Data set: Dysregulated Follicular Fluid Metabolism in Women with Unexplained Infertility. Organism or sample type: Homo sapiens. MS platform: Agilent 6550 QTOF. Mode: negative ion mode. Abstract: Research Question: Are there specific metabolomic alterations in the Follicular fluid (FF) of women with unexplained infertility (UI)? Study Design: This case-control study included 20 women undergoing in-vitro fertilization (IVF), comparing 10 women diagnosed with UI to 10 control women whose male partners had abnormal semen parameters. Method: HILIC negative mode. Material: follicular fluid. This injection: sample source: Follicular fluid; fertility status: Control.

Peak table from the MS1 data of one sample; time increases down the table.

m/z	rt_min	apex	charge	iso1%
248.9639	9.66	7.3e2	-	-
296.9815	9.66	5.7e2	-	-
215.0097	9.66	5.3e2	-	-
611.1439	9.66	3.2e2	-	-
317.0989	9.68	8.6e2	-	-
203.0001	9.68	6.2e2	-	-
231.9316	9.68	6.1e2	-	-
158.9793	9.69	8.5e2	-	-
335.0356	9.69	5.4e2	-	-
188.9968	9.69	5.3e2	-	-
196.9834	9.71	5.5e2	-	-
298.9963	9.71	5.0e2	-	-
139.0023	9.71	3.6e2	-	-
190.9945	9.73	8.2e2	-	-
127.0025	9.73	5.3e2	-	-
164.9542	9.73	4.3e2	-	-
220.8078	9.73	3.4e2	-	-
374.9729	9.73	3.2e2	-	-
248.9590	9.74	7.4e2	-	-
248.9989	9.74	6.3e2	-	-
142.9928	9.74	5.9e2	-	-
114.0192	9.74	5.0e2	-	-
218.8068	9.74	3.2e2	-	-
210.9620	9.76	8.9e2	-	-
197.0033	9.76	4.5e2	-	-
407.2787	9.78	1.2e3	-	-
244.9845	9.78	1.0e3	-	-
242.9854	9.78	7.5e2	-	-
193.0857	9.78	6.4e2	-	-
113.9896	9.78	4.7e2	-	-
130.0502	9.81	1.2e3	-	-
170.9885	9.81	8.1e2	-	-
147.0085	9.81	6.7e2	-	-
127.0398	9.81	3.5e2	-	-
230.9859	9.83	9.6e2	-	-
171.0176	9.83	7.4e2	-	-
152.9956	9.83	6.2e2	-	-
202.9921	9.83	5.0e2	-	-
232.9817	9.83	4.2e2	-	-
220.9843	9.85	6.7e2	-	-
